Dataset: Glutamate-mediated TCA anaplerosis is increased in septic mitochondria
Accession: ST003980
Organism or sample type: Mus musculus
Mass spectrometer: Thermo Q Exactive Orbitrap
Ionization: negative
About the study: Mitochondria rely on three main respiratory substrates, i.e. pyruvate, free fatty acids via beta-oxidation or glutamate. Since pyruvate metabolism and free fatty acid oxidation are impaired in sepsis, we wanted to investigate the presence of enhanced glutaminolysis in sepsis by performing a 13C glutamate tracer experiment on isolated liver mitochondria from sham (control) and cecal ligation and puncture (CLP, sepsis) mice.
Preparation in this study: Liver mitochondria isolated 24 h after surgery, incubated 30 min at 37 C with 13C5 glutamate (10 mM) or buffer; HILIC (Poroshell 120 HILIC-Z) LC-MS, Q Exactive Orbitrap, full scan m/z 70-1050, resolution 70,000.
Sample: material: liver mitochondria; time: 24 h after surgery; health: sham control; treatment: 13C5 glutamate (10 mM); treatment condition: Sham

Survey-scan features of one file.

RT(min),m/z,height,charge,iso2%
1.57,221.025,3.2e5,-,-
1.57,97.030,1.9e5,-,-
1.58,550.160,2.1e6,-,-
1.58,94.030,5.4e5,-,-
1.58,550.212,5.3e5,-,-
1.58,586.248,3.2e5,-,-
1.58,550.142,3.0e5,-,-
1.59,71.014,7.4e5,-,-
1.59,446.161,1.9e5,-,-
1.60,79.957,1.3e6,-,-
1.60,79.957,1.0e6,-,-
1.60,429.156,2.3e5,-,-
1.60,546.445,2.2e5,-,-
1.60,243.063,1.9e5,-,-
1.60,99.147,1.2e6,-,-
1.60,473.164,5.7e5,-,-
1.60,551.163,3.8e5,-,-
1.60,99.259,3.4e5,-,-
1.60,553.960,2.3e5,-,-
1.61,89.024,9.2e5,-,-
1.61,684.205,6.3e5,-,-
1.61,342.123,3.9e5,-,-
1.61,99.146,2.8e5,-,-
1.61,488.183,2.4e5,-,-
1.62,212.076,4.2e6,-,-
1.62,221.067,1.6e6,-,-
1.62,515.211,5.8e5,-,-
1.62,721.199,3.6e5,-,-
1.62,379.090,2.0e5,-,-
1.63,119.034,6.5e5,-,-
1.63,559.237,6.3e5,-,-
1.63,134.047,5.0e5,-,-
1.63,99.259,2.7e5,-,-
1.63,129.019,2.6e5,-,-
1.64,89.024,2.3e6,1,-
1.64,71.014,6.6e5,-,-
1.64,87.009,4.7e5,-,-
1.64,554.194,2.4e5,-,-
1.64,205.083,2.3e5,-,-
1.65,159.103,1.1e6,-,-
